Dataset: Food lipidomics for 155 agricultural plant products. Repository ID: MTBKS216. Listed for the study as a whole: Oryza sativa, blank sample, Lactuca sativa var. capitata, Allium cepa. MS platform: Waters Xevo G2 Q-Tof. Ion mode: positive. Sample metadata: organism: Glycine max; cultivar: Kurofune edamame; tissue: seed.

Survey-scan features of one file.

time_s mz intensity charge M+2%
196 834.5411 6.0e2 - -
197 685.4765 2.0e3 - -
197 171.1033 8.6e2 - -
197 269.1416 7.9e2 - -
197 714.5093 7.2e2 - -
197 896.7468 6.9e2 - -
197 703.5032 6.8e2 - -
198 171.1475 1.5e3 - -
198 139.0483 8.7e2 - -
198 255.1628 7.7e2 - -
198 701.4784 6.0e2 - -
198 239.1298 5.8e2 - -
198 267.1430 5.7e2 - -
198 153.0959 7.4e2 - -
198 898.7657 6.6e2 - -
199 211.1346 1.4e3 - -
199 253.1408 9.8e2 - -
199 167.1071 9.5e2 - -
199 757.5575 7.5e2 - -
199 262.1655 7.4e2 - -
199 137.0977 6.9e2 - -
200 749.4774 1.5e3 1 -
200 711.4908 1.2e3 1 -
200 524.3889 6.0e2 - -
200 244.1504 5.7e2 - -
201 582.4609 1.6e3 - -
201 405.2992 1.1e3 - -
201 896.7683 1.0e3 1 -
201 974.7146 6.0e2 - -
202 714.4922 1.5e3 - -
202 712.4867 7.8e2 - -
202 283.1506 6.3e2 - -
204 816.5795 1.6e3 - -
204 782.5637 8.9e2 - -
204 436.3475 8.3e2 - -
204 209.1183 8.1e2 - -
204 996.7774 6.4e2 - -
206 714.5209 1.7e3 - -
206 714.4810 1.4e3 - -
206 253.1798 9.0e2 - -
206 271.1536 7.6e2 - -
206 123.0782 6.6e2 - -
207 139.0435 1.1e3 - -
207 195.1274 8.2e2 - -
207 195.1025 6.1e2 - -
207 302.1985 5.5e2 - -
207 269.2493 5.5e2 - -
209 828.5366 7.3e2 - -
209 239.1260 6.4e2 - -
209 173.0821 6.1e2 - -
209 874.7958 6.0e2 - -
209 872.7719 5.6e2 - -
210 251.1875 1.2e3 - -
210 668.5487 1.1e3 - -
210 255.1208 1.0e3 - -
210 450.3584 6.8e2 - -
210 972.7169 6.0e2 - -
212 477.3653 1.2e3 - -
212 673.4990 9.2e2 - -
212 267.1534 7.2e2 - -
212 141.0904 6.7e2 - -
212 746.5270 6.7e2 - -
212 384.3433 6.6e2 - -
214 478.3661 7.5e2 - -
214 642.5352 5.6e2 - -
214 167.1103 5.4e2 - -
215 551.4200 2.0e3 - -
215 211.1325 1.3e3 - -
215 275.1637 9.2e2 - -
215 185.1186 8.1e2 - -
215 213.1499 8.0e2 - -
215 115.0763 6.0e2 - -
215 253.1874 6.0e2 - -
216 787.5372 2.0e3 - -
216 800.5246 1.1e3 - -
216 201.1133 8.9e2 - -
216 119.0914 5.4e2 - -
217 976.7406 1.6e3 1 -
217 157.0860 1.3e3 - -
217 229.1445 1.1e3 - -
217 898.7834 9.0e2 - -
217 288.1852 6.8e2 - -
217 205.0878 6.5e2 - -
220 803.5953 2.2e3 - -
220 255.1572 1.1e3 - -
220 954.7156 1.1e3 - -
220 129.1003 8.1e2 - -
222 488.3959 1.9e3 - -
222 188.9577 1.5e3 - -
222 872.7576 1.0e3 - -
222 758.5535 8.2e2 - -
222 975.7403 7.2e2 - -
222 274.1687 6.5e2 - -
222 318.1887 5.8e2 - -
224 155.1069 1.0e3 - -
224 197.1165 6.1e2 - -
226 817.3721 1.8e3 - -
226 716.5274 1.7e3 - -
226 246.1702 6.2e2 - -
226 690.4988 5.8e2 - -
227 772.5246 1.3e3 - -
227 978.7634 1.2e3 - -
227 269.1363 6.6e2 - -
236 447.3448 1.5e3 - -
236 574.4969 8.6e2 - -
240 760.5055 1.7e3 - -
242 184.0747 2.0e3 - -
244 793.5384 7.2e2 - -
246 617.5200 8.2e2 - -
248 601.5000 1.5e3 - -
252 797.5181 9.7e2 - -
256 817.6067 1.5e3 - -
256 794.5747 5.6e2 - -
259 822.5389 8.1e2 - -
260 939.7095 1.7e3 - -
260 852.6142 1.3e3 - -
262 690.5113 1.6e3 - -
262 938.7031 1.5e3 - -
262 103.1120 7.2e2 - -
264 139.0750 6.1e2 - -
266 757.5635 2.0e3 - -
266 183.0985 1.7e3 - -
266 959.7334 1.6e3 - -
266 121.1221 1.3e3 - -
266 889.6860 8.6e2 - -
266 712.5010 8.4e2 - -
268 981.7452 8.0e2 - -
268 267.1536 6.4e2 - -
268 209.1148 5.7e2 - -
270 814.6068 1.8e3 - -
270 227.1264 1.3e3 - -
270 964.6736 1.0e3 - -
270 690.4940 7.7e2 - -
270 444.4038 7.4e2 - -
270 241.1431 6.5e2 - -
270 748.5664 5.8e2 - -
273 985.7763 1.2e3 - -
273 213.1513 8.8e2 - -
273 892.7037 8.6e2 - -
273 229.1449 7.7e2 - -
273 213.1094 7.2e2 - -
275 103.1091 6.2e2 - -
277 787.7891 9.7e2 - -
277 141.0923 6.3e2 - -
278 797.5791 1.6e3 - -
278 786.2579 1.4e3 - -
278 894.4993 6.8e2 - -
278 988.7567 6.2e2 - -
280 983.7505 1.4e3 - -
280 716.5133 8.4e2 - -
280 654.5640 8.2e2 1 -
282 170.1303 2.2e3 - -
282 958.7442 1.8e3 - -
282 965.7835 1.1e3 - -
282 939.7111 7.0e2 - -
282 115.0774 5.7e2 - -
284 984.7725 1.0e3 - -
284 674.5312 8.8e2 - -
284 201.1106 8.1e2 - -
284 706.5554 6.8e2 - -
284 371.3163 6.5e2 - -
287 770.5605 2.2e3 - -
287 155.1065 8.9e2 - -
288 169.0859 1.6e3 - -
288 961.7628 1.1e3 - -
288 229.1414 8.3e2 - -
288 213.1133 7.4e2 - -
288 894.7220 6.1e2 - -
288 197.1194 6.0e2 - -
289 952.7245 2.0e3 - -
289 951.7339 1.8e3 - -
289 171.1466 1.1e3 - -
289 399.3436 8.4e2 - -
289 267.1598 6.5e2 - -
291 279.1588 2.0e3 - -
291 800.6144 1.9e3 - -
291 951.7192 1.4e3 - -
291 870.6817 9.1e2 1 -
291 980.7224 5.7e2 - -
292 947.6810 2.3e3 1 -
292 171.0972 8.3e2 - -
292 966.7866 6.9e2 1 -
293 201.1139 1.0e3 - -
293 990.7957 9.0e2 - -
293 185.1139 7.5e2 - -
293 984.7560 7.2e2 - -
293 987.8069 6.9e2 - -
293 274.1664 6.8e2 - -
293 197.1158 6.0e2 - -
293 318.1911 5.7e2 - -
293 141.0899 5.6e2 - -
294 941.7134 2.1e3 - -
294 171.1493 1.0e3 - -
294 428.3770 8.3e2 - -
294 802.6286 6.4e2 - -
295 810.5968 1.8e3 - -
295 613.4736 1.8e3 - -
295 761.5917 1.6e3 - -
295 190.9573 1.6e3 - -
295 932.7087 1.3e3 - -
